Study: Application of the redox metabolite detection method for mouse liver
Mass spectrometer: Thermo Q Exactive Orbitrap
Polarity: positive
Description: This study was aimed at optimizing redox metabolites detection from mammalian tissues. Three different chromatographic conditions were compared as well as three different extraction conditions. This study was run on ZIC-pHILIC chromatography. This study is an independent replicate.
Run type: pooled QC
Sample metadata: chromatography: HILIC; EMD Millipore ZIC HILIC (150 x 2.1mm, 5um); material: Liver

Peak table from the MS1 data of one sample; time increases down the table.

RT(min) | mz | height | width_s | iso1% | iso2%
19.47 | 215.164 | 2.1e4 | 20 | - | -
19.47 | 403.305 | 2.1e4 | 12 | - | -
19.47 | 239.102 | 2.1e4 | 11 | - | -
19.47 | 268.190 | 1.7e4 | 14 | - | -
19.50 | 244.191 | 2.0e4 | 8 | - | -
19.50 | 214.180 | 2.0e4 | 15 | - | -
19.52 | 139.018 | 6.7e4 | 24 | - | -
19.52 | 262.912 | 2.3e4 | 30 | - | -
19.52 | 320.903 | 2.2e4 | 12 | - | -
19.52 | 145.019 | 2.0e4 | 48 | - | -
19.52 | 551.812 | 1.9e4 | 6 | - | -
19.52 | 144.043 | 1.7e4 | 15 | - | -
19.52 | 462.820 | 1.6e4 | 14 | - | -
19.55 | 133.101 | 2.4e4 | 26 | - | -
19.55 | 341.885 | 2.4e4 | 30 | - | -
19.55 | 494.815 | 2.0e4 | 20 | - | -
19.55 | 115.075 | 1.7e4 | 12 | - | -
19.57 | 139.050 | 5.6e4 | 11 | - | -
19.57 | 98.984 | 4.0e4 | 51 | - | -
19.57 | 526.883 | 3.7e4 | 32 | - | -
19.57 | 692.748 | 3.4e4 | 42 | - | -
19.57 | 226.904 | 2.8e4 | 39 | - | -
19.57 | 201.087 | 2.5e4 | 11 | - | -
19.57 | 758.720 | 2.2e4 | 39 | - | -
19.57 | 386.875 | 2.1e4 | 20 | - | -
19.57 | 154.134 | 2.0e4 | 33 | - | -
19.57 | 553.813 | 1.9e4 | 23 | - | -
19.60 | 206.943 | 5.2e4 | 48 | - | -
19.60 | 484.843 | 4.9e4 | 30 | - | -
19.60 | 480.821 | 3.4e4 | 44 | - | -
19.60 | 128.958 | 3.2e4 | 18 | - | -
19.60 | 212.033 | 2.8e4 | 44 | - | -
19.60 | 236.922 | 2.5e4 | 23 | - | -
19.60 | 380.900 | 2.3e4 | 35 | - | -
19.60 | 798.712 | 2.1e4 | 26 | - | -
19.60 | 87.092 | 1.9e4 | 27 | - | -
19.60 | 372.874 | 1.7e4 | 14 | - | -
19.62 | 484.895 | 9.7e4 | 45 | - | -
19.62 | 312.907 | 4.2e4 | 39 | - | -
19.62 | 280.923 | 3.2e4 | 53 | - | -
19.62 | 332.900 | 3.0e4 | 41 | - | -
19.62 | 541.817 | 3.0e4 | 23 | - | -
19.62 | 240.096 | 2.9e4 | 190 | - | -
19.62 | 538.807 | 2.3e4 | 26 | - | -
19.62 | 142.006 | 1.8e4 | 9 | - | -
19.62 | 620.435 | 1.6e4 | 18 | - | -
19.65 | 454.842 | 6.2e4 | 44 | - | -
19.65 | 354.895 | 5.7e4 | 33 | - | -
19.65 | 128.949 | 4.2e4 | 32 | - | -
19.65 | 444.851 | 3.4e4 | 30 | - | -
19.65 | 348.878 | 3.4e4 | 42 | - | -
19.65 | 183.138 | 2.2e4 | 6 | - | -
19.65 | 499.205 | 1.9e4 | 36 | - | -
19.65 | 100.039 | 1.7e4 | 18 | - | -
19.67 | 374.857 | 1.2e5 | 44 | - | -
19.67 | 286.928 | 9.9e4 | 41 | - | -
19.67 | 378.879 | 5.2e4 | 36 | - | -
19.67 | 698.765 | 3.8e4 | 26 | - | -
19.67 | 654.828 | 3.8e4 | 32 | - | -
19.67 | 358.880 | 3.5e4 | 45 | - | -
19.67 | 531.816 | 2.9e4 | 33 | - | -
19.67 | 226.097 | 2.4e4 | 62 | - | -
19.67 | 196.105 | 2.1e4 | 60 | - | -
19.67 | 842.701 | 1.7e4 | 9 | - | -
19.70 | 402.882 | 1.2e5 | 38 | - | -
19.70 | 358.892 | 1.0e5 | 36 | - | -
19.70 | 296.918 | 8.4e4 | 36 | - | -
19.70 | 486.864 | 5.7e4 | 29 | - | -
19.70 | 570.846 | 5.0e4 | 35 | - | -
19.70 | 128.948 | 4.1e4 | 33 | - | -
19.70 | 584.800 | 3.9e4 | 33 | - | -
19.70 | 157.083 | 3.6e4 | 29 | - | -
19.70 | 782.773 | 3.2e4 | 32 | - | -
19.70 | 478.838 | 2.6e4 | 39 | - | -
19.70 | 159.138 | 2.3e4 | 17 | - | -
19.70 | 548.865 | 2.2e4 | 32 | - | -
19.70 | 570.808 | 2.1e4 | 32 | - | -
19.70 | 124.076 | 1.9e4 | 21 | - | -
19.70 | 716.827 | 1.8e4 | 12 | - | -
19.70 | 482.405 | 1.7e4 | 20 | - | -
19.73 | 314.902 | 1.3e5 | 38 | - | -
19.73 | 316.188 | 1.1e5 | 48 | 23 | -
19.73 | 546.793 | 8.7e4 | 42 | - | -
19.73 | 508.846 | 6.8e4 | 35 | - | -
19.73 | 557.246 | 5.0e4 | 60 | - | -
19.73 | 464.882 | 4.0e4 | 38 | - | -
19.73 | 676.810 | 3.9e4 | 32 | - | -
19.73 | 128.958 | 3.6e4 | 12 | - | -
19.73 | 457.158 | 3.5e4 | 26 | - | -
19.73 | 130.958 | 3.3e4 | 51 | - | -
19.73 | 524.836 | 2.8e4 | 20 | - | -
19.73 | 826.736 | 2.7e4 | 18 | - | -
19.73 | 136.076 | 2.3e4 | 97 | - | -
19.73 | 736.740 | 2.1e4 | 24 | - | -
19.73 | 98.096 | 2.1e4 | 72 | - | -
19.73 | 203.223 | 1.9e4 | 35 | - | -
19.73 | 327.078 | 1.9e4 | 32 | - | -
19.73 | 539.162 | 1.7e4 | 23 | - | -
19.73 | 212.164 | 1.6e4 | 21 | - | -
19.75 | 636.793 | 8.1e4 | 29 | - | -
